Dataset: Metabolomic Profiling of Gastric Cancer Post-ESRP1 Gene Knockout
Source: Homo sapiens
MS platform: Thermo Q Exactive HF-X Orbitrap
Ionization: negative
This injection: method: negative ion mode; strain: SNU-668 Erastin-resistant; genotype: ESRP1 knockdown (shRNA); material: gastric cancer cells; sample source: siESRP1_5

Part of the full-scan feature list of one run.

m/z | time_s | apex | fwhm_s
441.7466 | 451 | 5.1e5 | 3
302.7389 | 451 | 4.9e5 | 8
95.9308 | 451 | 4.5e5 | 6
396.6875 | 451 | 4.4e5 | 4
379.6905 | 451 | 4.4e5 | 5
262.7555 | 451 | 4.4e5 | 2
112.8949 | 451 | 3.9e5 | 4
236.7707 | 451 | 3.5e5 | 4
249.8336 | 451 | 1.5e6 | 10
284.7675 | 451 | 1.5e6 | 10
286.8814 | 451 | 1.0e6 | 9
258.8498 | 451 | 1.0e6 | 9
347.7506 | 451 | 9.3e5 | 6
299.7720 | 451 | 8.5e5 | 7
196.8789 | 451 | 7.0e5 | 15
184.9339 | 451 | 6.8e5 | 9
364.7981 | 451 | 6.8e5 | 4
422.6857 | 451 | 5.7e5 | 3
343.7560 | 451 | 5.3e5 | 5
319.7351 | 452 | 1.8e6 | 7
324.7257 | 452 | 1.8e6 | 6
280.7733 | 452 | 8.3e5 | 8
345.7532 | 452 | 8.2e5 | 6
140.9490 | 452 | 7.5e5 | 8
337.8162 | 452 | 7.3e5 | 6
329.7639 | 452 | 5.4e5 | 7
148.8629 | 452 | 4.7e5 | 9
336.7091 | 452 | 3.7e5 | 6
251.8307 | 452 | 2.4e6 | 10
154.8976 | 452 | 2.2e6 | 15
260.8633 | 452 | 1.6e6 | 11
250.8181 | 452 | 1.5e6 | 10
248.8209 | 452 | 1.0e6 | 9
288.8785 | 452 | 9.4e5 | 7
380.6872 | 452 | 8.3e5 | 7
298.7445 | 452 | 7.9e5 | 7
297.9110 | 452 | 7.4e5 | 9
424.6831 | 452 | 7.0e5 | 7
132.8992 | 452 | 5.6e5 | 9
354.7692 | 452 | 4.7e5 | 6
152.8829 | 452 | 4.5e5 | 14
414.6540 | 452 | 3.9e5 | 3
108.9009 | 453 | 3.0e6 | 20
186.9240 | 453 | 2.9e6 | 10
282.7703 | 453 | 1.7e6 | 10
230.8030 | 453 | 1.4e6 | 8
144.8688 | 453 | 1.4e6 | 13
252.8152 | 453 | 9.6e5 | 10
135.8938 | 453 | 9.5e5 | 11
206.7886 | 453 | 9.3e5 | 10
240.7892 | 453 | 8.6e5 | 9
160.8046 | 453 | 8.4e5 | 8
178.8826 | 453 | 7.8e5 | 8
204.7910 | 453 | 7.6e5 | 7
242.7863 | 453 | 5.7e5 | 11
214.8501 | 453 | 5.5e5 | 9
356.7668 | 453 | 4.7e5 | 7
194.9558 | 453 | 4.4e5 | 5
171.8879 | 453 | 4.2e5 | 15
476.6066 | 453 | 4.2e5 | 3
274.8332 | 453 | 3.7e5 | 5
272.8090 | 453 | 3.6e5 | 4
254.8281 | 453 | 3.5e5 | 7
221.8883 | 453 | 3.5e5 | 4
389.7196 | 453 | 3.0e5 | 3
132.8668 | 453 | 2.5e6 | 12
156.8946 | 453 | 1.5e6 | 12
134.8640 | 453 | 1.4e6 | 15
146.8658 | 453 | 1.4e6 | 12
156.8649 | 453 | 1.4e6 | 11
176.8855 | 453 | 9.2e5 | 9
198.8761 | 453 | 6.5e5 | 14
208.7859 | 453 | 4.1e5 | 5
253.8278 | 454 | 1.3e6 | 10
151.8732 | 454 | 9.5e5 | 12
210.9022 | 454 | 5.8e5 | 16
256.8354 | 454 | 4.5e5 | 9
295.7970 | 454 | 3.9e5 | 8
176.8358 | 454 | 1.5e6 | 11
168.8537 | 454 | 4.0e5 | 4
128.9191 | 454 | 3.6e5 | 13
132.9222 | 454 | 3.3e5 | 4
238.7921 | 454 | 3.7e5 | 14
334.7122 | 454 | 3.4e5 | 3
222.8081 | 454 | 3.0e5 | 5
110.8979 | 455 | 2.0e6 | 22
288.7618 | 455 | 3.8e5 | 7
154.8679 | 455 | 2.2e6 | 12
173.8419 | 455 | 8.4e5 | 9
175.8390 | 455 | 6.7e5 | 7
256.9019 | 455 | 6.0e5 | 11
254.8389 | 455 | 5.8e5 | 7
233.9269 | 455 | 4.8e5 | 6
195.7993 | 455 | 4.3e5 | 5
283.7712 | 455 | 4.1e5 | 8
385.8687 | 455 | 3.4e5 | 8
184.9435 | 455 | 3.4e5 | 10
286.7647 | 456 | 8.0e5 | 10
362.8014 | 456 | 4.4e5 | 3
181.9167 | 456 | 4.3e5 | 7
